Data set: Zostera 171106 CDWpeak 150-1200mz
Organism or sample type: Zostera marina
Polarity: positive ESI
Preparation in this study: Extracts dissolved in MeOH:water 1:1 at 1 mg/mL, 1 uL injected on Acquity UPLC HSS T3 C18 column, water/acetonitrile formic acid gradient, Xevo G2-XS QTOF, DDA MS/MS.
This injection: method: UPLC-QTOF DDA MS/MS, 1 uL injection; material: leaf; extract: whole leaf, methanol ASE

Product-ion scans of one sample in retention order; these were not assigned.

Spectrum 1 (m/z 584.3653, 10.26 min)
157.1010 999
159.1173 361
163.1131 480
167.1068 607
169.1039 518
173.1323 477
175.1477 411
185.1302 622
195.1194 485
201.1647 361
203.1413 419
207.1226 551
209.1278 484
210.1344 388
211.1477 859
491.3457 579
491.3636 413
492.3598 631

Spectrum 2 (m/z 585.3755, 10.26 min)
157.1016 984
158.1033 275
159.1159 540
160.0865 303
167.1036 999
169.1011 381
171.1171 353
173.1329 616
181.1220 297
183.1123 365
187.1557 620
189.1316 437
197.1332 636
198.1378 287
199.1469 494
211.1502 481
275.1805 419
492.3692 638

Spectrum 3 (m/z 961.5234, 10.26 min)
219.0052 129
519.3105 223
520.2970 164
520.3192 149
521.2940 268
547.1000 132
681.3218 182
681.3479 597
681.3720 225
682.3395 999
682.3727 804
682.3970 157
683.3295 189
683.3553 345
798.5204 457
959.5760 196
959.6115 143
960.0085 132

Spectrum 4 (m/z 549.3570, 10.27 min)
157.0988 450
159.1151 882
161.1320 490
171.1192 472
173.1331 639
175.1492 656
183.1168 497
185.1322 398
197.1328 621
221.1307 378
223.1544 407
237.1633 510
275.1792 557
291.2148 386
387.2784 403
411.3009 999
427.2918 536
531.3989 407

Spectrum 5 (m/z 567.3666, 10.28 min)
157.0999 999
159.1162 859
169.1008 420
171.1162 724
173.1323 737
175.1481 480
183.1160 549
185.1317 599
187.1473 427
195.1149 291
197.1324 639
199.1467 336
209.1319 632
211.1475 628
221.1309 292
223.1439 285
235.1478 293
277.1949 279

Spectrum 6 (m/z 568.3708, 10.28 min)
157.1005 999
159.1157 728
161.1321 265
169.1011 427
171.1169 593
173.1327 708
175.1473 524
183.1167 609
185.1320 557
187.1477 367
195.1167 471
197.1326 827
199.1472 377
207.1181 260
209.1330 543
211.1473 748
223.1480 491
235.1467 269

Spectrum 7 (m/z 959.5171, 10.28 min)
405.1264 32
519.2973 204
520.2958 43
681.3484 999
681.3929 78
682.3460 303
682.3793 155
683.3591 45
797.5284 61
797.5542 39
798.4962 41

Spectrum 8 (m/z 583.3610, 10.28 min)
157.1000 257
159.1139 252
165.0908 170
167.1071 167
171.1149 159
181.1214 155
185.1317 130
195.1245 121
197.1301 202
207.1179 122
209.1340 379
211.1548 140
221.1287 135
221.1525 472
223.1486 145
353.2427 132
491.3542 999
492.3585 415

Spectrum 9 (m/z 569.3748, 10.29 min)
157.1004 999
158.1034 386
159.1176 958
160.1186 419
171.1152 884
173.1337 405
174.1380 419
175.1494 505
183.1177 411
185.1309 407
187.1457 441
195.1149 469
197.1333 687
198.1350 558
209.1304 474
210.1353 536
211.1461 503
237.1621 373

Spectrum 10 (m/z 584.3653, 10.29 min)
157.1009 380
160.0859 161
161.1440 162
167.1096 168
171.1175 312
173.1296 208
175.1498 311
181.1083 203
183.1172 303
197.1324 328
209.1359 161
211.1492 635
221.1374 155
221.1546 564
222.1609 177
247.1677 191
491.3538 999
492.3518 315

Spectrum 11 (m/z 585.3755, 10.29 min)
156.0959 293
157.1010 509
159.1169 999
161.1254 234
163.1120 321
167.1050 527
171.1124 375
171.1229 500
181.1257 224
197.1322 363
209.1290 456
211.1480 690
211.1577 249
221.1554 522
238.1670 334
265.1982 415
492.3412 249
492.3657 802

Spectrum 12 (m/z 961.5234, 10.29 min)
347.1004 84
348.1095 55
519.2864 137
519.3145 158
520.2891 114
520.3054 61
636.4894 52
681.3461 875
681.3976 55
682.3557 999
682.3884 231
683.3123 49
683.3483 155
683.3779 108
684.3402 85
798.5023 101
798.5391 85
959.5815 57

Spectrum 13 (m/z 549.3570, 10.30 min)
159.1176 760
169.1098 816
175.1498 999
183.1136 698
184.1190 546
187.1469 475
211.1443 658
223.1504 777
235.1471 579
277.1834 721
291.2158 713
292.2291 555
360.2530 491
411.3039 708
412.3209 601
427.2934 562
531.4028 729
549.3613 761

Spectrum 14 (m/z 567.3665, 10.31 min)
157.1004 999
159.1150 878
161.1308 333
171.1112 431
173.1326 898
175.1472 442
183.1185 462
185.1306 434
187.1467 616
195.1148 338
197.1317 742
198.1371 346
199.1496 502
201.1637 281
207.1160 396
209.1333 716
211.1469 596
223.1437 347

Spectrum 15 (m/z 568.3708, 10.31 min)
157.1003 999
158.1048 249
159.1155 733
169.1004 550
171.1175 684
173.1314 697
175.1479 429
183.1157 394
185.1321 585
187.1447 392
195.1157 525
197.1352 650
199.1497 559
209.1298 631
211.1484 541
212.1509 233
213.1628 260
223.1515 416

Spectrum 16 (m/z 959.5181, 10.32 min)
519.2952 52
681.3491 999
682.3511 355
683.3596 35
797.5354 78
798.5345 45

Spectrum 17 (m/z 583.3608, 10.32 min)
157.0981 469
163.1138 374
167.1093 229
171.1101 195
171.1209 206
173.1388 213
183.1103 343
197.1318 205
199.1493 319
209.1391 324
211.1485 526
213.1664 203
221.1499 999
247.1628 275
353.2420 205
491.3399 209
491.3645 698
492.3571 686

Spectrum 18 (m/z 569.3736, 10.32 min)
155.0846 470
157.1019 752
159.1181 953
169.0952 445
171.1218 646
173.1329 874
183.1169 547
185.1324 793
187.1454 322
194.1139 395
197.1352 999
201.1592 475
207.1159 386
210.1348 325
211.1433 406
224.1509 615
226.1635 351
240.1876 363

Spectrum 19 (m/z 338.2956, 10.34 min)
156.1402 55
163.1483 139
170.1516 60
177.1659 91
198.1880 41
205.1924 40
212.1998 48
219.2117 83
226.2146 57
233.2301 39
240.2298 52
254.2536 63
282.2777 65
301.0773 105
303.3037 779
304.3097 192
321.3152 999
322.3192 218

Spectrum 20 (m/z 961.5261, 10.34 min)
309.2896 112
311.2965 221
312.2985 62
347.1026 55
519.2953 61
519.3200 129
520.3124 94
681.3256 497
681.3613 389
681.3964 58
682.2853 55
682.3397 728
682.3616 999
682.3927 86
683.3430 226
683.3683 242
685.4165 68
797.5243 93

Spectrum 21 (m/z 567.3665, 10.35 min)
157.1002 999
159.1143 980
169.1010 514
171.1173 885
173.1301 547
175.1492 436
183.1090 351
183.1200 362
185.1288 500
195.1172 347
197.1310 716
198.1387 388
199.1503 549
211.1505 689
222.1409 347
223.1487 726
233.1352 366
277.1971 349

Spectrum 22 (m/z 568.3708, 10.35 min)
157.1003 999
158.1086 310
159.1157 383
169.1026 351
170.1054 234
171.1156 329
173.0953 236
173.1317 462
183.1177 270
185.1292 400
185.1393 280
187.1494 292
197.1290 402
199.1462 413
209.1301 429
211.1492 418
225.1568 229
277.2033 240

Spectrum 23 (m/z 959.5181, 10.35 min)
311.2917 40
335.2525 37
519.3007 210
681.3492 999
682.3495 194
682.3846 95
683.3550 45
797.5200 164
798.5287 66

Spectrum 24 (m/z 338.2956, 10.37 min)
153.1653 74
156.1351 133
177.1661 82
184.1677 55
198.1852 74
221.2328 60
226.2152 143
237.2289 121
251.2370 104
255.2598 66
301.0742 536
303.2996 556
303.3130 321
304.3058 103
321.3150 999
322.3122 78
322.3248 74
323.3222 57

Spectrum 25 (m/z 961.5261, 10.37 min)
311.2904 128
311.3041 180
335.2573 86
347.1003 112
519.2924 96
519.3082 69
561.3715 76
579.4173 61
681.3370 140
681.3686 195
682.3510 999
682.3765 269
683.3525 97
683.3859 230
684.3635 73
798.5092 74
959.5662 92
959.5990 70

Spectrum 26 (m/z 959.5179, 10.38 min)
309.2731 34
311.2976 89
335.2612 30
347.0971 43
405.1297 39
519.2961 166
519.3132 68
520.3254 46
681.3358 782
681.3621 999
681.4306 41
682.3245 43
682.3503 185
682.3800 45
683.3640 131
797.5255 134
798.5225 52

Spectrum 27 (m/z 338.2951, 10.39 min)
153.1301 120
163.1488 160
198.1902 83
239.8724 98
240.2395 94
241.2357 133
247.1482 77
247.2426 99
254.2544 182
282.2831 116
296.3148 77
301.0775 812
303.3018 794
303.3213 107
304.3085 87
321.3147 999
321.3277 355
322.3217 203

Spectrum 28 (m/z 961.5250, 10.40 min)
309.2746 60
311.3006 102
337.2864 39
405.1354 42
519.2784 64
519.2903 153
519.3259 43
520.2867 59
520.3111 98
681.3379 401
681.3716 229
682.3518 999
683.3636 233
684.3458 113
778.3284 43
798.5167 65
875.5964 40
959.5735 86

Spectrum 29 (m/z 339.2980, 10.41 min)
153.1578 36
156.1331 35
162.1124 34
184.1604 34
240.9789 43
268.2694 58
281.1579 35
299.1119 75
301.0738 999
301.1377 45
302.0791 54
303.3000 186
304.3026 46
320.3396 84
321.3068 207
322.3203 47

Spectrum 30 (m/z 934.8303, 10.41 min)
283.2526 111
283.2685 439
284.2602 57
311.2954 999
312.3013 122
313.3045 34
621.3937 31

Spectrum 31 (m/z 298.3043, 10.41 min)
159.1154 351
168.1261 243
201.1581 243
207.0915 324
219.1511 324
228.1431 243
229.1379 391
239.1633 418
241.1611 459
243.1348 938
243.1427 293
244.1422 999
258.2888 567
262.1644 337
263.1681 256
271.1638 243
290.6948 513

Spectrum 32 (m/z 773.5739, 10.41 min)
195.0917 255
195.1001 999
240.1165 214
260.0617 269
274.3085 206
293.2071 174
303.3282 301
376.2064 238
409.2410 198
439.3078 404
489.3779 404
531.4249 245
532.4445 190
545.4268 483
563.4091 301
579.5406 261
713.6214 404
759.9306 198

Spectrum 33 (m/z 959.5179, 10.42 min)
311.2894 45
347.1038 40
519.3016 136
520.2892 35
681.3481 999
682.3526 222
683.3579 69
797.5117 35
798.5297 47

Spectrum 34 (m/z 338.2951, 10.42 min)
163.1535 220
167.1412 75
170.1634 44
171.1441 44
179.1846 62
181.1727 58
212.2033 49
222.2262 75
237.2567 51
240.2333 44
247.2536 49
254.2479 95
288.0961 42
301.0538 65
301.0760 999
301.1354 78
303.3050 229
321.3160 187

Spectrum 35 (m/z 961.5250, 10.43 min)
301.0846 82
311.2944 358
519.2973 173
520.2798 71
521.3032 59
681.3146 106
681.3530 212
681.3763 202
682.3254 213
682.3612 999
682.4078 65
683.3241 106
683.3536 173
683.3792 144
683.4068 127
798.4908 82
920.5132 56
957.9990 78

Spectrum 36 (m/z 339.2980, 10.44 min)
177.1575 48
180.1979 49
191.1813 61
207.2129 41
229.1103 51
251.2287 61
283.2570 69
292.9745 41
299.1134 67
301.0761 999
301.0945 128
301.1395 61
302.0768 126
303.3054 110
304.3130 115
321.3148 63
321.3280 44
322.2749 51

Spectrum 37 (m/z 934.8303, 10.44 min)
181.0820 61
223.0722 30
283.2539 176
283.2641 598
284.2649 168
311.2939 999
312.2964 233
405.2690 40
406.1503 42
505.3682 34
575.4236 39
681.3625 30
758.9225 34

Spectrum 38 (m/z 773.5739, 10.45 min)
238.1460 500
241.1123 761
242.1280 476
295.2323 856
421.2626 523
433.3026 500
471.3866 476
489.3587 618
493.2687 595
493.2824 734
495.2733 737
510.4599 500
519.3215 500
520.3099 905
545.4191 999
559.4451 737
579.5441 666
607.5604 523

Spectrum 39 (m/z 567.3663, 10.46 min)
157.0952 465
157.1022 999
159.1160 905
169.0999 581
171.1164 831
173.1301 756
175.1473 514
183.1170 487
185.1294 602
187.1461 592
195.1169 409
197.1351 424
199.1505 443
207.1166 366
209.1312 852
211.1490 799
223.1477 443
265.1961 373

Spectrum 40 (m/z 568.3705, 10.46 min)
157.1006 999
159.1164 959
169.1016 456
171.1161 398
173.1330 633
175.1480 522
183.1162 559
185.1349 512
195.1161 292
197.1304 747
199.1481 600
201.1621 259
209.1388 321
210.1347 271
211.1500 695
213.1626 280
223.1497 349
225.1688 262

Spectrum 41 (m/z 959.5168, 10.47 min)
251.1217 42
311.2961 181
335.2526 36
405.1367 56
519.2819 85
519.3018 38
519.3455 56
520.2851 69
521.6279 57
664.6590 35
681.3389 999
681.3669 784
682.3326 194
682.3648 373
683.3618 131
797.5322 145
798.5039 61
798.5420 111

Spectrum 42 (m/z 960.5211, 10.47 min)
310.2872 37
311.3019 108
337.3103 40
347.1014 66
519.2699 77
519.2980 161
681.3279 377
681.3531 999
681.3970 42
682.3416 376
682.3723 176
683.3350 50
683.3612 84
684.3979 36
688.1673 36
698.0774 55
797.5031 135
942.0682 43

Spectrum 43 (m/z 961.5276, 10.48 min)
311.2980 265
406.1663 92
519.2955 94
519.3303 86
520.2766 118
520.3091 90
681.3485 999
681.3824 228
682.3224 216
682.3565 756
682.3932 108
683.3511 207
683.3781 160
684.3523 162
798.5200 220
798.5461 139
799.5547 203
799.5726 92

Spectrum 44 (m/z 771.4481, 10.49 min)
335.2638 46
337.2725 41
491.2632 166
491.2902 36
492.2725 54
493.2764 385
493.2974 183
494.2865 94
519.2961 999
520.2928 271
521.3094 574
522.3081 107
522.3293 44

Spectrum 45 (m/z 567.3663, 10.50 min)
157.1006 999
159.1173 556
169.1010 381
171.1180 410
173.1330 636
175.1502 336
183.1142 370
185.1296 353
185.1404 245
187.1432 195
195.1151 378
197.1306 710
199.1486 526
208.1220 218
209.1254 286
209.1379 227
211.1518 198
223.1519 317

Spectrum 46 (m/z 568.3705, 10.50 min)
157.1007 999
159.1174 582
161.1333 267
169.1016 401
171.1166 550
173.1312 459
183.1188 368
185.1315 584
195.1203 385
197.1284 287
197.1353 491
199.1483 376
209.1316 478
211.1496 368
221.1356 258
223.1485 461
235.1468 267
263.1775 327

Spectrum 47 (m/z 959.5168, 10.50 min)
241.0773 40
309.2898 41
405.1434 53
519.2692 36
519.2905 80
519.3178 137
681.2831 36
681.3461 999
681.3800 296
681.4098 43
682.3434 333
682.3700 100
683.3432 74
683.3769 62
797.4831 38
797.5283 148
798.5337 59
871.3268 43

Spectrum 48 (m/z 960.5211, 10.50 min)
261.2206 70
311.2963 88
347.1057 181
405.1381 163
519.2900 145
519.3367 84
520.3322 113
681.3326 999
681.3632 989
681.4052 65
682.3524 702
682.3918 71
683.3217 66
683.3461 195
797.5273 77
798.5148 143
798.5471 76
799.5441 69

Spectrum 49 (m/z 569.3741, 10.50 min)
157.0984 411
157.1061 317
159.1169 714
169.0986 327
171.1142 499
172.1324 235
173.1304 643
174.1384 250
175.1482 288
185.1325 344
186.1417 242
187.1477 404
196.1217 257
197.1333 749
209.1322 315
210.1325 245
211.1497 999
224.1451 267

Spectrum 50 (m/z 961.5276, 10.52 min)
309.2875 198
311.2885 522
405.1333 208
481.3239 129
519.3326 119
520.2973 195
656.1644 158
681.3515 964
682.3266 436
682.3460 999
682.3723 870
683.3320 142
683.3647 832
683.4022 149
684.3721 258
797.5076 149
798.5352 201
800.5429 172

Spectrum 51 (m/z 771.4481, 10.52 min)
168.1965 51
243.0852 78
253.0347 53
331.0450 56
337.2848 127
491.2570 283
491.2818 123
492.2660 106
493.2858 248
519.2575 72
519.2870 397
519.3072 226
520.3002 142
521.3058 999
521.3560 61
522.2834 52
522.3140 391
608.5751 56

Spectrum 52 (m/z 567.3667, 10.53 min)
157.1012 750
159.1157 864
169.0992 319
171.1174 826
173.1316 717
175.1452 328
183.1141 481
185.1299 523
187.1482 530
195.1162 538
197.1351 577
199.1472 478
201.1643 347
209.1314 659
211.1479 999
221.1315 373
223.1479 418
235.1471 296

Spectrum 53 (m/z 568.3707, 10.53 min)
157.1000 999
159.1156 715
169.0992 390
171.1149 791
173.1299 581
175.1424 359
183.1140 656
185.1334 602
187.1461 360
195.1175 395
197.1360 738
199.1464 350
209.1271 363
209.1386 367
211.1496 602
223.1487 444
225.1656 355
235.1478 334

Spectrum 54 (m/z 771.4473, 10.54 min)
264.2449 242
340.2891 173
391.8238 210
489.3561 189
491.2537 194
492.2701 179
493.2807 486
494.2844 194
501.3759 415
517.3977 375
519.2932 999
519.3087 388
520.3160 496
521.3044 797
521.3229 957
522.3279 294
532.5678 331
710.8741 158

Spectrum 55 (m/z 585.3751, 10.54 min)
157.1003 398
158.1012 329
159.1197 600
163.1125 445
167.0989 422
167.1068 999
167.1146 550
173.1281 526
179.1862 283
199.1527 492
203.1400 330
211.1494 299
221.1524 338
229.1708 344
284.1950 304
428.3403 384
492.3426 373
492.3612 285

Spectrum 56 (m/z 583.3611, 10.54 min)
157.1004 570
159.1206 661
161.0953 409
165.0892 441
167.1059 350
183.1174 361
184.1248 539
211.1482 500
213.1640 533
221.1516 823
221.1623 408
222.1312 383
223.1435 493
259.1605 402
279.1798 376
491.3491 999
491.3716 439
569.4437 551

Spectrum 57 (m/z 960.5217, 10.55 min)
291.2745 79
311.2989 152
335.2627 136
347.1149 70
519.2994 108
519.3204 161
520.2921 152
527.2319 64
667.4117 64
681.3253 370
681.3586 999
682.3547 606
683.3758 273
684.3761 136
797.5074 86
797.5452 218
798.5024 73
798.5380 183

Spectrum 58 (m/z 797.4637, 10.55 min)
519.2947 999
520.2983 240
521.3055 34

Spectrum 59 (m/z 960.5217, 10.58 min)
310.2763 207
311.2817 198
311.2913 461
347.1032 198
389.3618 189
518.8589 198
519.3055 226
532.2878 443
594.2538 273
680.2493 189
681.3408 677
681.3638 999
681.3862 452
682.3534 604
683.3380 283
758.0602 236
798.5251 490
834.6993 245

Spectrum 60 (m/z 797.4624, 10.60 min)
519.2938 999
520.2977 200

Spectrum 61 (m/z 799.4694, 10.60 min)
335.2587 36
519.2947 484
520.2983 999
521.3041 181

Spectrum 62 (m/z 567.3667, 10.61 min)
157.0981 334
159.1164 692
161.1288 242
171.1096 497
171.1200 255
173.1365 428
175.1482 806
187.1459 259
197.1308 999
207.1203 253
209.1306 282
220.1207 254
221.1419 297
223.1484 538
225.1623 386
235.1503 577
275.1808 251
550.4203 383

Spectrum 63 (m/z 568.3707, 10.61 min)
157.0990 254
159.1161 999
173.1354 490
181.1028 220
187.1515 236
195.1114 407
197.1313 700
199.1428 251
199.1523 284
201.1610 263
209.1243 208
209.1352 484
210.1446 251
221.1356 343
223.1381 227
223.1469 280
237.1619 281
267.2183 370

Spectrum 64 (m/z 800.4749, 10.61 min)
162.1365 62
267.3056 68
519.2725 140
519.2923 641
520.3041 999
520.3698 91
521.2866 489
521.3043 504
521.3221 295
521.3774 62
522.2863 104
522.3042 330
522.3238 98
611.4254 74
668.6830 72
798.5102 95
798.5254 165
798.9058 76

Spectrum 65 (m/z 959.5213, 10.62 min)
309.2783 77
311.2944 163
311.3060 68
347.0829 30
347.0987 62
519.2841 114
519.3010 95
519.3252 31
647.4307 50
681.2936 37
681.3478 999
681.3937 128
681.4154 43
682.3546 162
682.3839 98
683.3671 61
779.2317 39
797.5189 107

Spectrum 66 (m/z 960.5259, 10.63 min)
309.2791 60
311.2931 65
519.2798 42
519.2955 94
537.3131 62
648.4289 45
681.3428 999
681.4010 79
682.2671 40
682.3252 190
682.3535 350
682.3825 119
683.3342 59
683.3823 151
683.4067 52
797.5271 132
798.5201 84
799.5417 49

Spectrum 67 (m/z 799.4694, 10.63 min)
185.0369 42
195.0954 47
247.1675 33
335.2538 40
519.2653 122
519.2877 535
519.3112 190
519.3379 40
520.2735 221
520.2943 999
520.3168 448
521.2968 196
522.3161 110
544.4825 69
637.4776 49
677.4219 44
730.7902 38

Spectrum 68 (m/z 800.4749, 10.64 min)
185.0468 210
243.0896 195
279.2371 132
336.2701 127
517.4203 146
520.2814 432
520.2993 788
520.3376 117
521.2961 999
544.4822 205
545.4768 205
557.2723 127
572.5377 117
573.4958 136
598.6989 190
624.9083 127
652.4895 117
717.5643 132

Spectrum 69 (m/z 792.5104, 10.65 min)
172.1208 431
237.0949 607
274.2299 901
292.0764 921
299.2656 627
311.1264 529
311.2982 431
317.2006 509
397.2921 451
424.3086 607
437.2571 451
478.6951 999
495.9171 646
549.4498 686
613.4833 451
643.3444 490
647.5136 470
737.1227 548

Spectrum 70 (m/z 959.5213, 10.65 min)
309.2895 112
311.2868 136
347.0930 52
519.3030 138
520.3026 58
520.3192 77
527.2367 55
681.3323 347
681.3586 999
681.3959 64
682.3499 320
682.4017 74
683.3483 207
683.3890 61
684.3723 49
797.4991 87
797.5341 107
799.5186 49

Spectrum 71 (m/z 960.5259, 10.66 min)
311.2902 233
311.3025 335
312.2898 123
347.1050 201
405.1440 94
519.2908 224
519.3184 110
560.4575 141
681.3340 816
681.3646 999
681.4034 141
682.3405 579
682.3644 448
683.3466 201
683.3894 117
797.5131 184
797.5380 154
799.5333 199

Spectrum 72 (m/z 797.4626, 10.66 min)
335.2678 35
519.2974 999
520.2906 142
520.3103 98
521.3097 104

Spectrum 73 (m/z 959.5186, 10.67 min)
311.2913 92
405.1259 39
406.1467 69
519.2975 186
521.2928 40
586.1177 37
625.3217 39
681.3521 999
681.4120 56
682.3119 61
682.3336 134
682.3569 160
682.3794 70
683.3472 78
683.3793 124
797.5262 145
798.5292 81
798.5602 109

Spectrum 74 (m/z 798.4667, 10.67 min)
173.1346 33
243.0890 74
335.2469 73
335.2617 47
509.2420 59
517.4084 104
519.2764 349
519.2994 999
519.3350 120
520.2791 88
520.3064 338
520.3257 83
521.3122 56
544.4865 34
559.4047 54
620.4449 77
660.0653 45
783.1780 82
